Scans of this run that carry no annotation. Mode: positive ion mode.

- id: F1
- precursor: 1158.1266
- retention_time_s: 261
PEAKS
237.109: I = 100
238.104: I = 35
944.998: I = 27
266.192: I = 23
553.396: I = 21
900.215: I = 21
604.116: I = 20
236.162: I = 18
234.105: I = 18
904.227: I = 17
288.138: I = 17
453.297: I = 17
216.922: I = 16
238.123: I = 16
897.786: I = 15
238.144: I = 14
768.184: I = 14
840.938: I = 14
$$$$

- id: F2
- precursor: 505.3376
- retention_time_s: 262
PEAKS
505.336: I = 100
365.725: I = 16
388.390: I = 14
389.250: I = 13
475.062: I = 13
372.931: I = 12
281.911: I = 11
128.951: I = 10
295.143: I = 10
225.040: I = 10
237.106: I = 10
360.245: I = 10
186.901: I = 10
267.132: I = 10
315.093: I = 10
338.184: I = 10
359.011: I = 10
455.189: I = 10
$$$$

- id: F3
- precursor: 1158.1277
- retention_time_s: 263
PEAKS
237.109: I = 100
239.161: I = 19
797.166: I = 13
957.670: I = 12
240.085: I = 12
945.004: I = 12
943.976: I = 11
793.725: I = 11
1006.045: I = 10
238.110: I = 10
922.006: I = 10
771.337: I = 10
142.023: I = 9
278.131: I = 9
288.161: I = 9
309.165: I = 9
663.587: I = 9
729.790: I = 9
$$$$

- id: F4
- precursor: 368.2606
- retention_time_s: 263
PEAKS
197.094: I = 100
253.119: I = 82
165.067: I = 74
225.091: I = 45
226.096: I = 37
198.091: I = 36
115.053: I = 31
179.088: I = 30
124.121: I = 26
171.835: I = 25
202.109: I = 22
166.075: I = 22
106.076: I = 21
105.072: I = 21
193.097: I = 21
194.081: I = 21
253.165: I = 21
190.230: I = 20
$$$$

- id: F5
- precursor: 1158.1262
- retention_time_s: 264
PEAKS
237.106: I = 100
943.988: I = 28
754.766: I = 20
238.111: I = 17
239.117: I = 16
129.988: I = 16
310.135: I = 15
900.770: I = 15
133.985: I = 13
239.091: I = 13
636.660: I = 13
926.077: I = 13
727.044: I = 12
221.895: I = 12
256.125: I = 12
433.806: I = 12
382.085: I = 12
946.002: I = 12
$$$$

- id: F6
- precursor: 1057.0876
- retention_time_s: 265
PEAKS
136.071: I = 100
690.212: I = 86
586.922: I = 59
659.261: I = 53
943.996: I = 53
295.115: I = 52
943.927: I = 52
538.075: I = 48
572.793: I = 48
234.873: I = 46
778.634: I = 46
279.111: I = 43
948.856: I = 43
588.766: I = 40
853.178: I = 39
945.004: I = 39
748.229: I = 37
484.956: I = 35
$$$$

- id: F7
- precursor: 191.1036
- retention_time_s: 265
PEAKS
160.050: I = 100
176.191: I = 45
148.075: I = 42
121.962: I = 35
146.093: I = 32
152.064: I = 31
$$$$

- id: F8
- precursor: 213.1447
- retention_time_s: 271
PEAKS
171.103: I = 100
156.081: I = 48
173.124: I = 38
123.957: I = 28
184.103: I = 27
169.089: I = 27
172.114: I = 25
181.037: I = 24
184.122: I = 23
155.073: I = 23
129.068: I = 22
141.066: I = 21
157.123: I = 21
154.059: I = 21
106.867: I = 20
163.010: I = 20
170.093: I = 19
144.084: I = 19
$$$$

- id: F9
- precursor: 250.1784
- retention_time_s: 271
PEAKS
136.085: I = 100
149.098: I = 82
103.018: I = 63
171.926: I = 62
156.975: I = 53
153.067: I = 48
150.906: I = 46
138.021: I = 45
153.087: I = 44
248.211: I = 43
167.073: I = 40
198.911: I = 40
209.154: I = 39
234.934: I = 38
236.071: I = 36
134.107: I = 34
150.102: I = 34
167.001: I = 33
$$$$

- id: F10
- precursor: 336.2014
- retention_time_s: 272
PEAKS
128.049: I = 100
146.056: I = 91
174.056: I = 58
173.073: I = 54
261.112: I = 54
262.126: I = 41
91.055: I = 39
147.060: I = 39
176.096: I = 38
115.051: I = 34
231.025: I = 33
137.120: I = 31
278.200: I = 31
156.044: I = 31
222.887: I = 31
266.187: I = 30
105.133: I = 29
123.108: I = 29
$$$$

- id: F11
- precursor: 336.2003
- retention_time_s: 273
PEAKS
152.139: I = 100
128.050: I = 86
146.060: I = 79
173.067: I = 67
115.042: I = 60
174.055: I = 58
311.203: I = 52
133.063: I = 51
156.050: I = 48
277.132: I = 48
261.117: I = 43
129.050: I = 42
164.150: I = 42
244.088: I = 42
267.187: I = 41
216.108: I = 41
176.053: I = 40
220.117: I = 40
$$$$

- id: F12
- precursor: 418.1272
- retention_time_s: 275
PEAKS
160.111: I = 100
132.079: I = 31
117.069: I = 19
161.114: I = 19
183.100: I = 12
99.104: I = 11
286.909: I = 10
241.004: I = 10
200.065: I = 10
128.062: I = 10
213.058: I = 10
115.056: I = 9
130.063: I = 9
133.099: I = 9
143.035: I = 9
227.066: I = 9
367.111: I = 9
405.119: I = 8
$$$$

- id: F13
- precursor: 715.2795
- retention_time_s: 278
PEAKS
160.110: I = 100
404.142: I = 73
405.145: I = 27
317.074: I = 12
161.115: I = 10
143.082: I = 6
161.093: I = 6
227.029: I = 6
312.133: I = 6
313.133: I = 5
387.113: I = 3
91.053: I = 3
132.079: I = 3
177.109: I = 2
115.119: I = 2
314.145: I = 2
406.148: I = 2
309.071: I = 2
$$$$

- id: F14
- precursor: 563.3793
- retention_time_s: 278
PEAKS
563.374: I = 100
160.109: I = 34
334.117: I = 22
404.141: I = 14
405.139: I = 9
132.074: I = 6
227.025: I = 6
220.001: I = 6
317.071: I = 5
160.074: I = 4
161.113: I = 4
206.072: I = 4
356.105: I = 4
277.179: I = 4
295.968: I = 4
297.133: I = 4
270.293: I = 4
280.103: I = 4
$$$$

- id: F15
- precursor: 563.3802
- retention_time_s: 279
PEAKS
563.373: I = 100
334.117: I = 17
160.111: I = 16
404.142: I = 11
250.175: I = 4
137.101: I = 4
161.112: I = 4
227.029: I = 4
489.222: I = 3
103.052: I = 3
412.828: I = 3
91.946: I = 3
421.507: I = 3
220.002: I = 2
335.132: I = 2
65.980: I = 2
268.898: I = 2
331.037: I = 2
$$$$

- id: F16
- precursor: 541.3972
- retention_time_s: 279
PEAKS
395.480: I = 100
404.143: I = 75
338.876: I = 51
384.071: I = 51
161.112: I = 48
331.947: I = 48
393.028: I = 48
141.099: I = 47
225.055: I = 45
155.009: I = 44
356.105: I = 44
56.945: I = 42
81.021: I = 42
513.189: I = 42
176.135: I = 41
312.133: I = 40
386.475: I = 40
433.926: I = 40
$$$$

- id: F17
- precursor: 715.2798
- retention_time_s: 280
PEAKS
160.110: I = 100
404.144: I = 93
405.144: I = 29
161.114: I = 16
406.149: I = 10
317.073: I = 8
312.137: I = 7
227.029: I = 6
117.071: I = 5
132.079: I = 5
387.110: I = 4
177.117: I = 4
318.066: I = 4
309.070: I = 4
209.044: I = 4
127.030: I = 3
143.085: I = 3
251.126: I = 3
$$$$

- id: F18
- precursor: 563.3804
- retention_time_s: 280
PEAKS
563.375: I = 100
160.109: I = 15
404.142: I = 14
161.116: I = 5
143.083: I = 5
227.031: I = 4
129.884: I = 3
256.896: I = 3
220.023: I = 3
325.089: I = 3
132.082: I = 3
194.020: I = 3
130.065: I = 3
140.920: I = 2
498.609: I = 2
518.950: I = 2
238.791: I = 2
273.163: I = 2
$$$$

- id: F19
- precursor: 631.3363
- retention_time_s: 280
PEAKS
160.111: I = 100
404.141: I = 85
405.147: I = 32
161.114: I = 16
317.074: I = 15
387.106: I = 14
132.078: I = 8
160.047: I = 6
161.093: I = 6
97.091: I = 5
117.144: I = 5
121.043: I = 5
246.064: I = 5
132.057: I = 4
284.074: I = 4
260.084: I = 4
367.118: I = 4
347.285: I = 4
$$$$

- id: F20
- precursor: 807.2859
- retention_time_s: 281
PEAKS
404.143: I = 100
160.111: I = 82
405.146: I = 23
161.112: I = 15
227.029: I = 10
387.110: I = 7
406.146: I = 6
132.080: I = 6
145.068: I = 6
79.006: I = 5
554.258: I = 5
145.104: I = 5
120.960: I = 5
630.413: I = 5
309.081: I = 5
339.133: I = 5
129.952: I = 5
508.708: I = 5
$$$$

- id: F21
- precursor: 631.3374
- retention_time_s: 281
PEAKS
160.111: I = 100
404.142: I = 63
405.144: I = 23
161.113: I = 20
117.069: I = 19
317.074: I = 15
227.025: I = 11
160.087: I = 10
282.058: I = 9
406.150: I = 7
162.095: I = 6
388.061: I = 6
221.113: I = 6
511.540: I = 6
70.074: I = 6
143.076: I = 5
52.065: I = 5
240.918: I = 5
$$$$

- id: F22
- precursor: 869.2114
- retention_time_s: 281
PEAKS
484.077: I = 100
466.059: I = 93
402.123: I = 37
486.075: I = 32
464.049: I = 30
468.062: I = 30
482.064: I = 24
467.064: I = 23
487.072: I = 22
406.022: I = 21
485.073: I = 19
159.102: I = 18
176.101: I = 17
469.064: I = 17
487.063: I = 16
483.084: I = 16
640.987: I = 15
326.098: I = 15
$$$$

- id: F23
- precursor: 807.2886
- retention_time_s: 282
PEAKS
404.143: I = 100
160.111: I = 54
405.148: I = 44
428.730: I = 16
640.453: I = 16
268.187: I = 15
562.942: I = 15
161.120: I = 14
86.121: I = 14
560.508: I = 14
145.102: I = 13
160.058: I = 13
143.860: I = 13
668.703: I = 13
161.094: I = 12
251.174: I = 12
295.749: I = 12
297.130: I = 12
$$$$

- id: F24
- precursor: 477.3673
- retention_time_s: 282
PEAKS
250.177: I = 100
160.106: I = 35
251.173: I = 21
132.845: I = 17
252.184: I = 13
128.059: I = 13
225.184: I = 13
447.207: I = 12
341.221: I = 12
475.349: I = 12
250.115: I = 11
232.124: I = 11
350.878: I = 11
131.079: I = 10
146.862: I = 10
380.041: I = 8
323.229: I = 8
382.844: I = 8
$$$$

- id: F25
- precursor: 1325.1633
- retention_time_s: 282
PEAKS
404.140: I = 100
160.109: I = 83
405.150: I = 59
97.913: I = 33
1215.806: I = 21
584.143: I = 20
159.819: I = 20
249.910: I = 19
260.308: I = 19
626.172: I = 17
161.110: I = 17
441.279: I = 16
691.055: I = 16
771.320: I = 16
132.084: I = 16
406.162: I = 16
407.157: I = 15
788.675: I = 14
$$$$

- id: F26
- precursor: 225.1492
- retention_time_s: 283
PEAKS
196.101: I = 100
171.102: I = 96
107.046: I = 86
120.951: I = 78
177.089: I = 78
195.099: I = 77
156.074: I = 70
210.127: I = 60
138.965: I = 58
111.074: I = 57
184.092: I = 56
105.064: I = 55
209.110: I = 54
104.002: I = 53
137.133: I = 53
183.108: I = 53
120.088: I = 52
116.063: I = 51
$$$$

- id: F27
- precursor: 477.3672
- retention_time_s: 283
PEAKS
250.175: I = 100
251.177: I = 14
226.143: I = 11
202.107: I = 11
262.981: I = 10
252.200: I = 9
255.161: I = 9
303.140: I = 9
430.277: I = 9
167.191: I = 9
289.020: I = 8
375.214: I = 8
249.156: I = 8
253.029: I = 8
106.037: I = 7
258.203: I = 7
290.219: I = 7
356.898: I = 7
$$$$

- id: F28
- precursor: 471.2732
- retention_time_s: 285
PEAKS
247.128: I = 100
250.179: I = 65
249.107: I = 28
242.078: I = 26
214.152: I = 25
251.177: I = 25
175.112: I = 23
468.172: I = 23
314.013: I = 22
133.987: I = 21
225.160: I = 21
310.833: I = 21
300.898: I = 20
302.142: I = 20
349.042: I = 20
206.874: I = 19
248.129: I = 18
469.215: I = 18
$$$$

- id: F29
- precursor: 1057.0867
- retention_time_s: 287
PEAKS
943.969: I = 100
944.008: I = 98
495.657: I = 49
791.360: I = 47
813.597: I = 47
136.076: I = 46
545.944: I = 44
237.118: I = 42
270.100: I = 40
945.408: I = 40
493.754: I = 39
944.074: I = 39
915.254: I = 38
372.355: I = 37
774.878: I = 37
114.101: I = 36
515.206: I = 36
527.605: I = 36
$$$$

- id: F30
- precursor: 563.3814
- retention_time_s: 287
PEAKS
563.374: I = 100
561.354: I = 64
395.475: I = 39
561.266: I = 39
339.345: I = 33
451.091: I = 33
447.299: I = 32
506.372: I = 32
369.051: I = 30
503.929: I = 29
270.286: I = 28
302.679: I = 27
472.039: I = 27
215.993: I = 26
185.950: I = 25
160.103: I = 24
244.951: I = 24
270.038: I = 24
$$$$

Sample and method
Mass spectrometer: maXis
Sample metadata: run type: standard; extract: methanol; dose: 10 µM
Title: NIH Pharmacologically Active Library
